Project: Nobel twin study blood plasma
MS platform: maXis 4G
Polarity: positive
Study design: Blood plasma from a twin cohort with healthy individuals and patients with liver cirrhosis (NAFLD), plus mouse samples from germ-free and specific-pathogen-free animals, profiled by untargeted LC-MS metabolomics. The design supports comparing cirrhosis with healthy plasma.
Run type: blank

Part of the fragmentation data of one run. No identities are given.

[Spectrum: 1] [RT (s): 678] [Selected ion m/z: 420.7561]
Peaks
86.0968(83);
114.9874(23);
125.0016(17);
155.9868(14);
159.9793(14);
163.0170(35);
171.0037(16);
184.0761(100);
184.9836(14);
185.0090(43);
189.0027(42);
191.0054(19);
198.9957(23);
205.0107(15);
209.0386(17);
209.0696(14);
213.0408(24);
215.0107(25);
217.0292(15);
225.0412(20);
227.0399(31);
228.0421(28);
243.0521(24);
253.0729(19);
273.1029(18);
279.0772(20);
314.0330(13);
337.1705(76);
338.1717(40);
339.1671(40);
340.1645(26);
345.1624(15);
352.1782(15);
359.1919(22);
412.2785(14);
414.2879(15)
//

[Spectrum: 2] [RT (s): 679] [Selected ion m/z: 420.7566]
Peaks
86.0975(18);
97.1014(13);
112.9699(17);
125.0028(32);
135.1191(11);
143.0010(11);
157.9890(8);
163.0208(23);
167.0408(15);
170.9914(8);
173.9850(9);
174.9913(14);
181.0546(13);
183.0243(11);
184.0718(50);
185.0103(18);
189.0066(12);
191.1752(10);
199.0089(9);
205.0216(8);
216.0515(8);
225.0367(11);
243.0183(11);
260.0002(14);
276.9877(9);
295.1163(10);
334.1769(20);
335.1419(9);
337.1689(100);
338.1604(8);
339.1731(53);
340.1632(10);
341.1739(11);
387.7113(13);
391.2167(9);
420.7596(33)
//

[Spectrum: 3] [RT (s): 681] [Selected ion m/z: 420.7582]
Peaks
86.0970(50);
95.0895(12);
104.0656(12);
125.0027(28);
153.0076(14);
163.0150(56);
169.0046(17);
170.9816(12);
174.9926(15);
179.0402(12);
181.0559(12);
184.0756(54);
184.9904(11);
185.0524(15);
185.0738(14);
189.0056(32);
195.0658(19);
199.0029(15);
201.0033(21);
203.0167(29);
207.0517(18);
211.0266(12);
213.0163(13);
215.0151(13);
226.0483(11);
235.1116(11);
236.1120(11);
237.1202(11);
239.0366(15);
241.0471(12);
254.0688(11);
321.1640(11);
337.1703(100);
339.1694(31);
361.1689(12);
400.2341(11)
//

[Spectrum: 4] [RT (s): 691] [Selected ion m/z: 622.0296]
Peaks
123.9967(6);
147.0847(8);
163.9740(6);
183.9493(7);
186.9439(7);
194.9328(8);
195.0650(5);
206.0181(6);
209.1539(6);
225.9409(5);
227.9828(6);
245.9366(9);
246.9255(7);
248.9190(10);
254.9227(11);
255.1247(6);
271.9335(5);
274.9370(7);
287.9481(10);
291.9431(7);
305.9510(5);
328.0300(6);
331.9578(9);
340.2544(5);
349.9728(7);
393.9651(8);
400.2580(5);
415.9781(6);
540.0092(13);
558.0370(7);
602.0462(6);
602.6281(5);
619.4364(7);
619.4931(13);
619.8380(5);
622.0258(100)
//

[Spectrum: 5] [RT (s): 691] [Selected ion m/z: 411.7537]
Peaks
87.1010(9);
95.0871(42);
98.9844(9);
111.0800(10);
115.9917(9);
124.9994(22);
142.9852(10);
148.9949(11);
153.0158(9);
155.9657(11);
157.0065(9);
163.0160(33);
168.9826(9);
184.0752(100);
185.0100(9);
185.0757(9);
187.0058(9);
191.0134(15);
198.0592(11);
216.0049(13);
219.0647(9);
241.0575(11);
265.0785(11);
272.9865(9);
281.2859(12);
337.2042(14);
339.1675(32);
339.2261(12);
340.1654(28);
341.1594(30);
358.1713(11);
361.1619(9);
363.1886(9);
384.7184(11);
392.7678(13);
404.2632(13)
//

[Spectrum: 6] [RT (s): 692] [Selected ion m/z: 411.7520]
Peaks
82.0738(11);
83.0868(13);
86.0978(23);
155.9859(11);
157.0172(17);
158.9789(13);
171.0199(11);
176.8690(14);
177.9766(12);
178.9877(21);
183.0340(17);
184.0748(100);
185.0831(23);
190.0072(13);
190.1788(15);
195.0007(15);
195.0366(14);
209.0614(11);
212.9948(15);
213.0534(12);
215.0228(12);
220.0387(11);
232.0505(13);
239.0536(11);
243.0237(13);
257.0797(15);
337.1580(15);
339.1660(23);
340.1673(30);
341.1728(14);
357.1970(12);
359.1898(13);
361.1626(12);
394.2740(13);
404.2785(13);
411.7569(14)
//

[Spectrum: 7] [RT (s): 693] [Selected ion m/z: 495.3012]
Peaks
81.0682(14);
122.9746(11);
124.9991(11);
161.0517(11);
164.1082(10);
166.9997(6);
184.0741(32);
191.8253(10);
199.1612(8);
212.2352(9);
217.2082(10);
257.2157(8);
263.2342(4);
277.2834(8);
287.2217(9);
331.2223(6);
348.0705(3);
359.1618(10);
373.9195(8);
408.0622(9);
419.1535(8);
419.2666(8);
477.4457(8);
478.3122(6);
484.3547(8);
492.3312(8);
492.4498(8);
493.3042(12);
495.3021(100)
//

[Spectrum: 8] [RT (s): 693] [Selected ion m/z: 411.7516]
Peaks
81.0684(23);
86.0972(74);
101.0260(15);
124.9956(27);
126.0089(15);
146.9947(19);
148.9786(15);
153.0035(22);
155.0044(29);
157.0155(25);
163.0185(25);
166.0629(14);
173.9916(23);
179.0176(20);
181.0294(29);
184.0732(100);
185.0128(21);
187.0099(22);
188.9976(16);
191.0094(30);
207.0665(15);
211.0644(14);
243.0717(16);
272.9930(22);
283.2609(19);
294.1041(18);
337.1811(16);
339.1133(16);
339.2335(15);
341.1575(24);
354.1953(19);
385.2609(20);
394.2690(26);
403.2831(22);
409.2175(26);
411.7456(15)
//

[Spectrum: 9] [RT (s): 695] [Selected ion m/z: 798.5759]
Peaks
86.0977(3);
125.0005(7);
146.9830(2);
184.0740(100);
185.0777(7);
186.0802(2);
502.3305(1);
503.3351(1);
780.5547(4);
781.5548(2);
782.5673(3);
783.5769(1);
784.5983(1);
794.5963(4);
795.6083(2);
796.5855(18);
798.5752(2)
//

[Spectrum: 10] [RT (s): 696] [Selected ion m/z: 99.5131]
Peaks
83.9958(7);
84.9476(13);
88.0059(100);
91.9899(16);
97.0097(52);
98.0056(43)
//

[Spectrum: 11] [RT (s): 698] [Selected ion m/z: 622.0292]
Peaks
95.0845(5);
109.1025(8);
113.9906(6);
125.9897(6);
162.9646(5);
167.9416(4);
182.9702(5);
184.0802(5);
185.9447(5);
210.9424(4);
230.8794(5);
232.9857(5);
238.1617(4);
243.9409(5);
245.9357(6);
247.9370(7);
256.9431(4);
267.9436(5);
269.9262(5);
270.1405(6);
277.2078(6);
277.2601(4);
287.9421(5);
290.0083(6);
311.9404(8);
339.2491(39);
351.9592(5);
373.9630(5);
398.9763(5);
434.9471(4);
477.9809(15);
539.9838(11);
618.9179(5);
619.4929(20);
620.5092(20);
622.0280(100)
//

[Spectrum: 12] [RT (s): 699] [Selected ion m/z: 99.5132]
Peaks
79.0002(16);
88.0059(100);
97.0109(84);
98.0076(74)
//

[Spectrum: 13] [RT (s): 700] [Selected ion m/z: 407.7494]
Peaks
86.0960(25);
87.1040(7);
139.0065(8);
153.0261(7);
163.0140(10);
165.0210(6);
167.0381(9);
172.9897(6);
175.0256(7);
184.0738(100);
185.0486(10);
185.0793(6);
189.0119(9);
191.0080(12);
199.0034(7);
200.9961(9);
201.0209(10);
203.0154(7);
205.0201(11);
215.0250(7);
225.0412(12);
227.0372(11);
229.0448(7);
235.0907(10);
262.2511(7);
264.2731(16);
273.0147(7);
276.0279(6);
334.1743(10);
335.1766(6);
337.1724(51);
338.1711(8);
339.1574(15);
364.1979(10);
398.3409(6);
407.7512(15)
//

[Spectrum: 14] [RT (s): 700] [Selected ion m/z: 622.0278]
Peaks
109.0991(4);
111.1202(4);
183.9516(3);
184.0724(6);
212.9221(4);
226.9755(3);
228.9124(4);
232.9240(4);
236.9153(7);
245.9330(4);
246.9813(4);
249.9811(4);
269.9445(4);
277.1411(4);
287.9407(5);
294.1048(3);
329.9614(5);
336.9450(4);
339.2548(14);
340.2499(9);
349.9492(4);
355.9508(3);
371.9637(5);
415.9868(4);
457.9876(4);
526.3266(4);
533.8254(5);
539.9020(4);
540.0010(10);
558.0117(4);
572.0704(4);
619.3375(4);
619.4891(37);
620.4771(5);
620.5132(6);
622.0278(100)
//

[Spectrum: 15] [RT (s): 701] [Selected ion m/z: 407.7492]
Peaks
81.0675(9);
86.0960(58);
125.0014(24);
155.9878(9);
157.0139(8);
157.9999(9);
163.0181(35);
165.0231(20);
167.0285(9);
169.0330(10);
170.9957(11);
174.9935(17);
181.0305(11);
183.0034(13);
184.0732(87);
185.0758(8);
187.0059(12);
189.0069(43);
191.0033(14);
197.0697(12);
199.0288(15);
201.0218(8);
204.0237(11);
223.0289(9);
263.2370(10);
264.2633(11);
268.0927(10);
274.0107(9);
334.1706(20);
335.1535(17);
337.1689(100);
338.1714(41);
339.1636(27);
398.3415(14);
406.1793(10);
407.7436(37)
//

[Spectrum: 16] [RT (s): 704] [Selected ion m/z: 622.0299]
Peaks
75.0280(4);
141.0496(4);
147.1202(3);
168.9761(3);
209.9398(3);
225.9299(3);
227.9277(3);
228.9117(3);
229.9364(3);
229.9702(3);
266.1611(3);
267.9810(4);
270.0006(3);
289.9951(3);
290.9326(3);
311.2973(5);
331.9526(4);
339.2494(5);
340.3639(3);
364.0997(3);
374.7605(3);
393.9685(6);
412.9822(4);
477.9863(7);
479.0067(3);
492.0948(3);
540.0009(11);
558.0161(5);
603.3027(3);
619.3267(5);
619.4072(5);
619.4891(24);
619.5264(11);
620.4506(3);
620.5022(13);
622.0296(100)
//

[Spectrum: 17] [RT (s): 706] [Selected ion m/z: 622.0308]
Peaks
144.0775(3);
167.9444(6);
201.0105(4);
226.9258(4);
227.9948(4);
228.9121(3);
229.9293(4);
229.9511(3);
233.1911(4);
235.1352(5);
236.2411(4);
252.9285(4);
265.1930(4);
270.9276(3);
282.2812(5);
291.9456(4);
296.9473(3);
329.1161(5);
334.9523(3);
339.2466(11);
353.9612(7);
373.9727(4);
393.9797(4);
413.9454(4);
424.5075(3);
455.9845(6);
457.9718(5);
476.0009(5);
540.0048(16);
559.4837(4);
618.5823(4);
619.4790(10);
619.5248(10);
620.3882(4);
620.4896(14);
622.0266(100)
//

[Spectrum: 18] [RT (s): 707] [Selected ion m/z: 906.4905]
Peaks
104.1038(14);
136.9989(7);
166.0685(8);
175.1583(7);
184.0746(56);
185.0881(8);
186.8843(7);
208.9296(7);
264.8769(8);
265.9985(8);
267.0148(7);
268.0154(10);
278.9825(8);
284.0033(9);
305.9805(100);
306.9801(18);
339.2664(9);
341.3165(8);
343.1479(10);
425.3562(8);
479.3291(11);
509.1299(7);
602.5234(10);
621.4866(7);
622.4882(8);
624.2284(10);
765.9506(9);
777.4139(9);
780.5938(7);
786.4780(10);
787.6046(10);
808.5762(9);
867.5251(12);
904.4909(14);
904.6434(9);
906.4952(87)
//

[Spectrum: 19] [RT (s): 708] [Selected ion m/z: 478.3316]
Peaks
86.0975(21);
125.0012(14);
136.9990(20);
155.0041(8);
163.0159(18);
166.0672(9);
171.1168(13);
182.9922(11);
189.1581(12);
215.0080(12);
230.9812(8);
264.2706(5);
267.2044(11);
279.0131(18);
281.1307(12);
343.0312(4);
343.3517(8);
353.7610(8);
428.7993(14);
441.3736(8);
445.7637(14);
450.7801(11);
473.2152(15);
476.3130(9);
478.3335(100)
//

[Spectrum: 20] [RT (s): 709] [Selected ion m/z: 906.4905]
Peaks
139.9498(5);
146.9830(6);
151.1556(4);
184.0742(32);
188.9848(3);
198.1921(5);
208.9271(4);
228.8968(4);
246.9043(7);
264.9178(3);
283.9968(7);
303.9912(5);
305.9810(100);
306.9917(16);
307.0702(5);
307.9813(5);
340.9192(4);
364.0096(5);
441.2418(4);
451.9748(4);
476.1848(5);
478.3284(4);
502.3322(6);
504.3403(4);
580.3181(4);
621.4824(5);
673.4968(3);
784.5821(4);
813.5630(4);
818.0439(4);
891.4814(4);
893.5159(4);
902.7130(4);
904.4779(4);
904.5284(7);
906.4863(52)
//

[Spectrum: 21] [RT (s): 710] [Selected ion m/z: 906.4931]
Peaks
79.0554(6);
86.0986(6);
97.9196(7);
98.1016(7);
104.1054(15);
111.0806(8);
125.0046(9);
161.0759(6);
179.1504(8);
184.0749(48);
203.0477(6);
262.8960(6);
282.0571(8);
283.9966(13);
303.9841(7);
305.9165(13);
305.9830(100);
306.9818(19);
307.9727(8);
308.8329(6);
353.1836(6);
358.9333(6);
426.0627(6);
443.2405(6);
467.0179(6);
478.3430(14);
621.4831(6);
622.5158(6);
627.5578(7);
637.4764(7);
784.5897(12);
785.5891(8);
850.0551(7);
902.6901(6);
904.4561(7);
906.4907(82)
//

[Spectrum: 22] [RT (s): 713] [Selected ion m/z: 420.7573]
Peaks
86.0973(33);
125.0002(20);
140.9934(11);
147.0171(10);
152.9944(12);
153.9906(14);
154.9889(11);
163.0186(27);
166.0625(12);
167.0356(15);
170.9968(12);
174.9923(12);
181.0308(17);
183.0000(12);
183.0293(11);
184.0751(100);
185.0110(16);
189.0043(16);
190.9974(14);
199.0276(23);
201.0015(12);
211.0248(26);
223.0243(11);
224.0009(12);
226.0489(10);
229.0378(41);
232.0470(12);
239.0581(12);
265.0715(15);
337.1687(29);
338.1781(13);
363.1823(43);
364.1898(11);
365.1805(21);
419.1832(10);
420.7630(32)
//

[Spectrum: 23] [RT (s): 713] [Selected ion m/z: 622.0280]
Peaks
82.0955(5);
119.0768(5);
125.9901(5);
160.9666(4);
185.9482(4);
204.9562(4);
206.1529(5);
225.9336(7);
227.9253(5);
232.9254(11);
236.2384(5);
239.9468(5);
243.9439(6);
245.9378(8);
246.0249(5);
248.9135(4);
267.9405(6);
285.9496(6);
290.9933(5);
308.2026(5);
329.9595(6);
335.2179(5);
339.2502(5);
351.9438(8);
366.0002(5);
397.9746(4);
413.9765(5);
415.9701(6);
425.1416(6);
476.0016(6);
502.4812(5);
520.0074(5);
540.0106(27);
619.4924(23);
619.6019(7);
622.0287(100)
//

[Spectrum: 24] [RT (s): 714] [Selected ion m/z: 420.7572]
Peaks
86.0972(50);
124.9994(34);
153.9904(13);
154.9632(16);
155.0014(20);
163.0186(26);
166.0653(11);
167.0368(13);
170.9952(38);
172.9913(13);
174.9912(17);
184.0737(100);
184.9803(12);
185.0304(12);
189.0108(22);
199.0275(14);
201.0346(13);
203.0163(18);
205.0151(11);
209.0103(11);
211.0321(18);
213.0134(13);
213.0427(20);
218.0611(12);
229.0378(15);
243.0717(11);
265.0752(15);
267.0872(11);
268.0929(17);
308.1401(11);
337.1698(49);
360.1801(14);
363.1847(57);
365.1769(48);
419.2518(15);
420.7580(32)
//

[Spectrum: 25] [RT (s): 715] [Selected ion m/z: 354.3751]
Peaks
83.0594(2);
102.9809(1);
111.1150(2);
115.9643(2);
124.0848(2);
151.1550(2);
153.1298(2);
184.0414(2);
184.0805(3);
223.0850(2);
228.2304(2);
230.1456(4);
231.1488(2);
242.2490(2);
263.0550(2);
264.2289(2);
264.2714(2);
284.2982(11);
285.2937(2);
286.2959(2);
306.8413(2);
310.3184(2);
313.1765(2);
352.7409(2);
354.3758(100)
//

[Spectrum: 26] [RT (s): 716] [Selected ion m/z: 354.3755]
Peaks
127.1133(1);
180.1745(3);
184.0718(12);
189.1259(1);
191.0177(2);
193.1274(3);
202.8581(2);
227.1290(2);
230.1297(1);
236.2427(5);
246.1054(2);
251.1257(2);
264.2613(1);
265.2687(2);
270.1249(2);
284.2981(7);
285.3027(4);
296.1578(3);
296.2686(2);
311.1761(1);
354.3737(100)
//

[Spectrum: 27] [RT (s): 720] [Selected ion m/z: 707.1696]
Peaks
86.0991(4);
125.0023(6);
166.0644(3);
184.0745(100);
185.0755(14);
209.0399(3);
210.0158(4);
223.0648(7);
250.9726(3);
265.2835(3);
267.0102(4);
281.0547(5);
282.0517(3);
283.0530(3);
285.0072(5);
298.0820(4);
299.0643(3);
300.0659(5);
343.0153(3);
355.0742(9);
357.0656(7);
361.0254(4);
371.1015(4);
372.0918(3);
373.1024(14);
374.1098(3);
409.2624(3);
429.0843(3);
431.0839(3);
446.1229(3);
447.1208(5);
448.1197(5);
703.5671(15);
704.5804(14);
705.5805(5);
707.1669(88)
//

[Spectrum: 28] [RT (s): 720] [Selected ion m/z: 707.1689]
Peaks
148.0625(4);
149.0445(6);
155.1854(3);
184.0743(100);
185.0780(10);
186.0764(3);
224.0516(4);
225.0424(7);
226.0463(4);
227.0465(3);
267.0068(3);
268.9976(5);
281.0604(3);
286.0141(5);
298.0795(4);
299.0662(10);
300.0620(4);
307.1266(3);
355.0748(3);
356.0614(7);
357.0766(6);
370.8909(3);
371.1067(3);
372.1124(6);
373.0971(5);
430.1058(3);
431.0929(3);
445.1169(3);
445.3406(3);
446.1181(5);
447.1201(6);
448.1186(6);
703.5774(21);
704.5952(6);
705.5952(6);
707.1734(63)
//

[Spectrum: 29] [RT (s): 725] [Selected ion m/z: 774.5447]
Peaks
86.0979(4);
120.9652(1);
121.1020(1);
124.9995(6);
145.9979(2);
146.9809(4);
164.0092(2);
166.0665(1);
184.0748(100);
185.0772(12);
186.0792(3);
285.2241(1);
307.3018(4);
361.2687(2);
389.3081(2);
463.2209(1);
597.4985(1);
637.5474(2);
731.4873(1);
770.5962(11);
771.5987(6);
772.5871(20);
774.5393(9)
//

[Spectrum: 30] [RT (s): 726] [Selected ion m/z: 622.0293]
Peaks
86.0959(3);
95.0865(4);
105.1112(3);
123.1199(4);
165.0242(4);
204.9767(4);
224.9634(3);
225.9318(3);
226.9155(3);
243.9376(3);
244.9266(3);
245.9363(9);
247.9267(3);
263.2485(3);
265.9499(4);
274.9302(5);
286.1488(5);
289.9442(5);
291.0023(4);
309.9544(6);
329.9581(4);
331.9543(7);
351.9630(6);
353.0002(3);
393.9981(4);
395.9610(6);
455.9909(5);
475.9861(5);
477.9865(10);
485.4229(4);
503.4572(3);
540.0112(13);
580.5363(3);
618.4922(4);
620.4681(3);
622.0276(100)
//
